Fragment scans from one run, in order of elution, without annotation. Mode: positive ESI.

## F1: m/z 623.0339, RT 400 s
m/z | Rel. Int.
--- | ---
125.992 | 121
186.962 | 87
269.937 | 133
274.934 | 97
287.946 | 84
289.943 | 164
291.940 | 117
292.922 | 83
311.948 | 86
329.959 | 109
331.954 | 262
333.948 | 109
351.959 | 192
353.955 | 95
393.970 | 393
395.968 | 109
413.977 | 272
415.973 | 192
455.988 | 282
475.996 | 391
477.991 | 416
540.007 | 707
558.018 | 243
623.031 | 999

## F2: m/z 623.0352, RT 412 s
m/z | Rel. Int.
--- | ---
125.991 | 166
269.937 | 173
287.946 | 106
289.944 | 163
290.927 | 107
291.939 | 120
331.953 | 303
351.959 | 201
353.954 | 119
393.970 | 468
395.967 | 127
413.977 | 306
415.973 | 250
455.987 | 294
457.981 | 110
475.993 | 292
477.988 | 486
540.006 | 748
541.006 | 117
558.015 | 318
623.031 | 999

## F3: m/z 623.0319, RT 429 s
m/z | Rel. Int.
--- | ---
125.991 | 162
267.944 | 102
269.936 | 110
289.943 | 215
290.927 | 146
291.939 | 127
331.953 | 282
351.960 | 192
393.971 | 400
413.978 | 338
415.973 | 232
455.988 | 251
475.993 | 301
477.988 | 468
540.005 | 775
541.009 | 112
558.018 | 359
623.030 | 999

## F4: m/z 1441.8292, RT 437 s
m/z | Rel. Int.
--- | ---
136.076 | 71
1435.815 | 62
1436.162 | 79
1437.163 | 47
1441.831 | 999

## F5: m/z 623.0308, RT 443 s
m/z | Rel. Int.
--- | ---
125.992 | 146
269.936 | 132
289.944 | 138
291.938 | 92
331.955 | 223
351.963 | 199
393.971 | 427
413.978 | 240
415.971 | 188
455.988 | 251
475.995 | 250
477.990 | 428
540.007 | 798
558.016 | 204
623.031 | 999

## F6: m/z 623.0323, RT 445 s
m/z | Rel. Int.
--- | ---
125.991 | 127
269.937 | 150
274.933 | 136
289.943 | 209
291.938 | 103
329.960 | 126
331.954 | 253
333.947 | 87
349.964 | 115
351.961 | 224
393.970 | 410
413.978 | 274
415.972 | 207
455.988 | 315
457.980 | 93
475.993 | 339
477.990 | 533
540.007 | 898
541.008 | 115
558.015 | 286
623.032 | 999

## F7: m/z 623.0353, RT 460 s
m/z | Rel. Int.
--- | ---
125.992 | 102
269.937 | 130
287.948 | 96
289.943 | 207
290.928 | 111
311.949 | 119
331.953 | 295
351.959 | 209
373.964 | 100
393.971 | 447
413.978 | 246
415.972 | 189
455.987 | 304
457.983 | 120
475.992 | 348
477.991 | 452
540.005 | 874
541.003 | 144
558.017 | 318
623.031 | 999

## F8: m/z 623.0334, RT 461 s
m/z | Rel. Int.
--- | ---
125.991 | 110
269.938 | 112
289.943 | 156
291.940 | 132
331.953 | 274
333.949 | 86
351.960 | 201
393.971 | 373
413.976 | 184
415.972 | 168
455.987 | 222
457.980 | 79
475.993 | 335
477.989 | 398
540.005 | 716
541.011 | 98
558.017 | 198
623.031 | 999

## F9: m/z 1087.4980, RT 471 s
m/z | Rel. Int.
--- | ---
70.065 | 137
86.096 | 49
249.123 | 999
250.126 | 146
277.118 | 819
278.121 | 128
295.129 | 567
296.131 | 83
362.207 | 287
363.211 | 70
390.202 | 248
391.205 | 60
404.183 | 93
408.213 | 60
501.235 | 242
502.236 | 70
652.295 | 65
653.301 | 36
680.291 | 81
684.324 | 60
793.375 | 491
794.376 | 241
795.380 | 50
1087.496 | 613

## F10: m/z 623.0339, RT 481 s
m/z | Rel. Int.
--- | ---
125.991 | 105
269.938 | 132
287.947 | 96
289.943 | 169
331.954 | 242
351.958 | 142
393.970 | 404
413.978 | 257
415.974 | 133
455.987 | 293
475.993 | 219
477.989 | 318
540.005 | 750
558.016 | 265
623.031 | 999

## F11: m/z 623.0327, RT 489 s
m/z | Rel. Int.
--- | ---
125.992 | 187
245.936 | 69
269.936 | 117
274.932 | 65
287.946 | 69
289.942 | 208
290.927 | 113
291.940 | 84
309.953 | 71
311.946 | 72
329.957 | 100
331.953 | 196
333.950 | 69
351.959 | 137
353.955 | 70
373.963 | 81
393.970 | 330
395.968 | 66
413.977 | 248
415.971 | 231
455.988 | 239
457.986 | 100
475.994 | 266
477.989 | 368
540.005 | 723
541.010 | 91
558.016 | 309
623.030 | 999

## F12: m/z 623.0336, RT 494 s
m/z | Rel. Int.
--- | ---
125.991 | 122
186.963 | 80
269.937 | 164
274.931 | 70
287.947 | 91
289.944 | 154
290.929 | 109
291.940 | 88
311.946 | 84
329.958 | 88
331.955 | 233
351.961 | 186
353.955 | 87
373.964 | 139
393.971 | 489
395.968 | 96
413.977 | 275
415.972 | 244
455.989 | 296
475.994 | 301
477.991 | 442
540.007 | 779
541.010 | 115
558.018 | 261
623.031 | 999

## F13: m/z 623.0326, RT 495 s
m/z | Rel. Int.
--- | ---
125.991 | 79
245.936 | 88
269.937 | 158
289.942 | 189
290.927 | 114
291.938 | 88
309.951 | 88
311.946 | 124
331.953 | 248
351.960 | 186
353.957 | 114
393.970 | 490
413.978 | 312
415.974 | 243
455.988 | 325
475.993 | 342
477.989 | 464
540.006 | 787
558.017 | 349
623.030 | 999

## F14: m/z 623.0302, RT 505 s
m/z | Rel. Int.
--- | ---
269.938 | 174
287.948 | 98
289.943 | 175
290.928 | 117
291.938 | 119
292.922 | 93
309.952 | 90
329.955 | 131
331.954 | 216
351.962 | 201
393.970 | 413
413.976 | 258
415.973 | 226
455.988 | 271
457.984 | 112
475.993 | 249
477.989 | 472
540.005 | 808
558.014 | 265
623.030 | 999

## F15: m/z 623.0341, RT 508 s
m/z | Rel. Int.
--- | ---
125.992 | 92
269.935 | 86
287.948 | 86
289.943 | 166
290.927 | 87
291.939 | 104
329.960 | 100
331.954 | 194
351.961 | 204
353.957 | 91
393.971 | 415
413.978 | 308
415.974 | 157
455.988 | 270
475.994 | 300
477.989 | 389
540.006 | 774
541.010 | 100
558.016 | 249
623.031 | 999

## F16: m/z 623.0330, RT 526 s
m/z | Rel. Int.
--- | ---
125.991 | 82
269.939 | 108
287.946 | 95
289.944 | 164
291.939 | 143
311.950 | 93
329.959 | 92
331.954 | 232
333.950 | 98
349.965 | 96
351.960 | 188
393.971 | 402
413.976 | 260
415.972 | 183
455.987 | 276
475.992 | 285
477.990 | 439
540.006 | 823
541.006 | 99
558.017 | 289
623.030 | 999

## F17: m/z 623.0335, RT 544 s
m/z | Rel. Int.
--- | ---
125.990 | 81
269.936 | 106
274.933 | 89
289.942 | 123
290.927 | 69
291.939 | 77
329.961 | 91
331.953 | 244
351.961 | 152
353.954 | 86
393.973 | 403
413.978 | 194
415.974 | 157
455.989 | 207
457.985 | 80
475.993 | 253
477.990 | 320
540.005 | 711
558.016 | 308
623.029 | 999

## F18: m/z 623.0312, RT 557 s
m/z | Rel. Int.
--- | ---
125.992 | 91
269.937 | 137
274.932 | 86
289.943 | 188
291.937 | 84
331.953 | 312
351.962 | 162
353.957 | 125
393.972 | 423
413.978 | 261
415.973 | 225
455.988 | 267
475.993 | 277
477.990 | 423
540.008 | 767
558.017 | 264
623.034 | 999

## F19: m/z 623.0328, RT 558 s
m/z | Rel. Int.
--- | ---
125.991 | 122
269.937 | 139
289.943 | 161
290.928 | 123
291.938 | 112
311.948 | 92
331.954 | 304
333.952 | 101
351.960 | 191
353.953 | 114
393.970 | 393
413.976 | 213
415.971 | 222
455.987 | 287
457.984 | 106
475.992 | 331
477.988 | 433
540.005 | 832
558.016 | 275
623.031 | 999

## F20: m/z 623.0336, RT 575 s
m/z | Rel. Int.
--- | ---
125.992 | 91
269.936 | 96
287.948 | 100
289.943 | 158
290.927 | 125
311.948 | 93
329.958 | 86
331.953 | 266
351.961 | 182
393.970 | 443
413.978 | 230
415.972 | 212
455.990 | 291
475.994 | 331
477.989 | 322
540.005 | 720
558.016 | 295
623.030 | 999

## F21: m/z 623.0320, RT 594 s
m/z | Rel. Int.
--- | ---
269.937 | 145
289.944 | 188
331.953 | 254
351.961 | 185
393.970 | 358
413.978 | 278
415.973 | 224
455.988 | 292
457.985 | 99
475.995 | 345
477.989 | 429
540.006 | 752
558.017 | 291
623.031 | 999

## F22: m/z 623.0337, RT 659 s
m/z | Rel. Int.
--- | ---
125.992 | 129
269.937 | 157
289.944 | 185
290.929 | 126
291.940 | 144
309.950 | 88
329.957 | 89
331.954 | 322
351.959 | 199
353.957 | 94
373.964 | 125
393.971 | 512
395.967 | 106
413.977 | 310
415.972 | 274
455.987 | 278
475.994 | 381
477.991 | 392
540.008 | 665
558.017 | 225
623.030 | 999

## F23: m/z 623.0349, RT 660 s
m/z | Rel. Int.
--- | ---
125.992 | 98
269.936 | 110
289.945 | 156
331.954 | 295
351.960 | 202
353.954 | 105
393.970 | 412
413.977 | 271
415.973 | 261
455.988 | 314
457.986 | 144
475.994 | 353
477.990 | 410
540.006 | 797
558.017 | 257
623.031 | 999

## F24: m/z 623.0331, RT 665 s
m/z | Rel. Int.
--- | ---
125.991 | 80
269.937 | 96
289.945 | 188
291.939 | 104
331.953 | 262
351.960 | 210
352.945 | 84
353.955 | 111
393.971 | 401
413.977 | 211
415.972 | 151
455.986 | 251
475.995 | 297
477.990 | 325
540.007 | 694
558.016 | 250
623.030 | 999

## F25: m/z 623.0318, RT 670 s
m/z | Rel. Int.
--- | ---
125.991 | 167
289.943 | 165
291.939 | 96
311.946 | 101
331.954 | 260
351.961 | 181
353.956 | 110
393.970 | 408
413.979 | 214
415.974 | 203
455.987 | 274
475.996 | 332
477.991 | 386
540.006 | 727
558.015 | 312
623.032 | 999

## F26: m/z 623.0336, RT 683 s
m/z | Rel. Int.
--- | ---
125.992 | 72
269.938 | 80
274.934 | 54
289.944 | 119
290.929 | 86
291.941 | 70
311.949 | 52
329.961 | 70
331.955 | 210
333.951 | 62
351.961 | 145
352.947 | 54
353.958 | 70
373.966 | 67
391.977 | 53
393.972 | 367
395.969 | 69
413.978 | 230
415.974 | 194
455.989 | 313
457.985 | 89
475.996 | 363
477.992 | 510
478.993 | 64
540.009 | 999
541.012 | 107
558.019 | 401
623.034 | 358

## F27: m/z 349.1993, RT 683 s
m/z | Rel. Int.
--- | ---
79.054 | 68
81.069 | 44
91.054 | 86
93.070 | 103
95.086 | 59
105.070 | 76
107.085 | 52
109.101 | 39
117.070 | 62
119.086 | 119
121.101 | 61
131.086 | 85
133.101 | 68
135.116 | 47
145.101 | 59
159.117 | 67
161.132 | 40
173.134 | 42
215.179 | 119
229.194 | 50
239.181 | 52
257.190 | 131
349.198 | 999

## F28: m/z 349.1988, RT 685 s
m/z | Rel. Int.
--- | ---
79.054 | 55
91.054 | 72
93.070 | 52
95.086 | 42
105.070 | 98
107.085 | 56
117.070 | 44
119.086 | 69
121.102 | 46
131.086 | 98
133.100 | 70
145.101 | 71
159.117 | 45
171.116 | 43
173.133 | 64
175.148 | 41
215.181 | 90
229.195 | 56
239.178 | 56
257.189 | 148
349.199 | 999

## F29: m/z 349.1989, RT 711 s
m/z | Rel. Int.
--- | ---
91.054 | 69
95.085 | 52
105.069 | 70
107.085 | 46
121.101 | 44
133.100 | 45
135.116 | 41
147.117 | 63
161.133 | 52
241.194 | 58
259.206 | 60
331.266 | 67
349.198 | 999

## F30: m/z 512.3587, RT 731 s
m/z | Rel. Int.
--- | ---
104.107 | 999
105.109 | 51
119.086 | 53
132.102 | 150
512.357 | 450

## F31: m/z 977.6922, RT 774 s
m/z | Rel. Int.
--- | ---
86.096 | 28
104.107 | 999
105.110 | 48
125.000 | 14
184.073 | 343
185.077 | 17
478.330 | 35
482.360 | 985
483.364 | 257
484.366 | 35
496.340 | 318
497.344 | 89
498.347 | 14
977.690 | 733

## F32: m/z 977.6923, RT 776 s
m/z | Rel. Int.
--- | ---
86.097 | 28
104.107 | 966
105.110 | 48
125.000 | 13
184.073 | 314
185.077 | 19
478.330 | 24
482.360 | 999
483.364 | 260
484.367 | 37
496.340 | 329
497.343 | 82
498.348 | 12
977.690 | 746

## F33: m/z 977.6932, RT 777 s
m/z | Rel. Int.
--- | ---
86.097 | 29
104.107 | 999
105.110 | 60
116.107 | 11
125.000 | 15
184.073 | 336
185.076 | 16
478.330 | 28
482.360 | 983
483.363 | 247
484.366 | 34
496.339 | 314
497.343 | 86
498.345 | 10
975.702 | 14
977.689 | 712

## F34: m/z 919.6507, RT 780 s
m/z | Rel. Int.
--- | ---
104.107 | 420
105.110 | 22
184.073 | 38
482.360 | 999
483.363 | 227
484.367 | 28

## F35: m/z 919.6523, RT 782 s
m/z | Rel. Int.
--- | ---
104.107 | 436
105.110 | 27
184.074 | 38
482.360 | 999
483.363 | 228
484.367 | 27

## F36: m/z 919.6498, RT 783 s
m/z | Rel. Int.
--- | ---
86.097 | 11
104.107 | 446
105.110 | 25
184.074 | 37
482.360 | 999
483.363 | 230
484.367 | 32

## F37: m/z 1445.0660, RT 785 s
m/z | Rel. Int.
--- | ---
104.107 | 103
482.361 | 999
483.364 | 234
484.368 | 39
496.376 | 24
585.464 | 26
963.712 | 644
964.717 | 338
965.717 | 94
1445.068 | 509

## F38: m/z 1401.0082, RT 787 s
m/z | Rel. Int.
--- | ---
104.107 | 66
482.361 | 799
483.364 | 189
484.368 | 35
585.462 | 15
963.711 | 999
964.715 | 516
965.718 | 139
966.721 | 21

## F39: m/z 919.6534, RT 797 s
m/z | Rel. Int.
--- | ---
104.107 | 472
105.111 | 16
184.073 | 35
482.360 | 999
483.364 | 239
484.368 | 32

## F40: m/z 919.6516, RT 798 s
m/z | Rel. Int.
--- | ---
104.107 | 484
105.110 | 21
184.073 | 39
482.360 | 999
483.363 | 258
484.365 | 30

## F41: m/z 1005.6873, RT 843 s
m/z | Rel. Int.
--- | ---
104.107 | 287
105.110 | 12
184.073 | 392
185.077 | 19
258.111 | 10
341.306 | 34
482.326 | 25
482.362 | 22
506.360 | 34
507.365 | 11
524.371 | 999
525.375 | 276
526.376 | 37

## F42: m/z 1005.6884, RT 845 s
m/z | Rel. Int.
--- | ---
104.107 | 280
105.110 | 15
184.073 | 358
185.077 | 20
258.111 | 11
341.305 | 27
482.325 | 14
482.360 | 20
506.361 | 28
524.371 | 999
525.374 | 279
526.378 | 40

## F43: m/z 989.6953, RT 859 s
m/z | Rel. Int.
--- | ---
104.107 | 302
105.110 | 17
184.073 | 415
185.077 | 23
258.112 | 12
466.327 | 18
506.361 | 26
507.363 | 11
510.391 | 13
524.370 | 999
525.374 | 283
526.376 | 39

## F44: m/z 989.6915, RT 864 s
m/z | Rel. Int.
--- | ---
104.107 | 304
105.110 | 15
184.073 | 402
185.076 | 19
341.307 | 11
466.329 | 14
506.363 | 30
510.392 | 38
524.371 | 999
525.374 | 270
526.378 | 35

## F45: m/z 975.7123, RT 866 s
m/z | Rel. Int.
--- | ---
104.107 | 480
105.110 | 21
184.074 | 30
466.331 | 17
508.376 | 13
510.392 | 999
511.395 | 273
512.397 | 39

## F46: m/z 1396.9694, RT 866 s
m/z | Rel. Int.
--- | ---
198.053 | 13
294.316 | 15
312.329 | 16
423.289 | 24
448.319 | 36
466.329 | 999
467.333 | 253
468.338 | 51
931.649 | 317
932.652 | 144
933.655 | 48
1396.970 | 101

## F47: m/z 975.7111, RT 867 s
m/z | Rel. Int.
--- | ---
104.107 | 414
105.110 | 24
184.073 | 36
466.330 | 16
508.376 | 13
510.391 | 999
511.395 | 264
512.401 | 37

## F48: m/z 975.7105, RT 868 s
m/z | Rel. Int.
--- | ---
104.107 | 401
105.110 | 23
184.073 | 28
466.328 | 15
508.377 | 14
510.392 | 999
511.395 | 258
512.398 | 37

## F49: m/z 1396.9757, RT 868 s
m/z | Rel. Int.
--- | ---
198.054 | 12
312.327 | 23
423.287 | 20
448.319 | 27
466.329 | 999
467.333 | 247
468.339 | 66
931.650 | 322
932.652 | 157
933.658 | 51
934.662 | 13
1396.969 | 106

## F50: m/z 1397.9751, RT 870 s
m/z | Rel. Int.
--- | ---
312.326 | 21
423.286 | 19
448.320 | 28
466.328 | 999
467.332 | 252
468.337 | 59
469.343 | 11
931.649 | 318
932.652 | 152
933.656 | 55
934.658 | 12
1397.977 | 81

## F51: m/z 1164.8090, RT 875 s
m/z | Rel. Int.
--- | ---
448.318 | 29
466.330 | 999
467.333 | 243
468.336 | 58
931.650 | 277
932.655 | 122
933.657 | 50

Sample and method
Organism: Orbicella faveolata
Acquired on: impact II
Preparation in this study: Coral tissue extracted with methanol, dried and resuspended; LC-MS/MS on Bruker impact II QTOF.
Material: coral tissue extract
Setting: ECA
Time: Winter
Health: healthy (SCTLD absent)
Study: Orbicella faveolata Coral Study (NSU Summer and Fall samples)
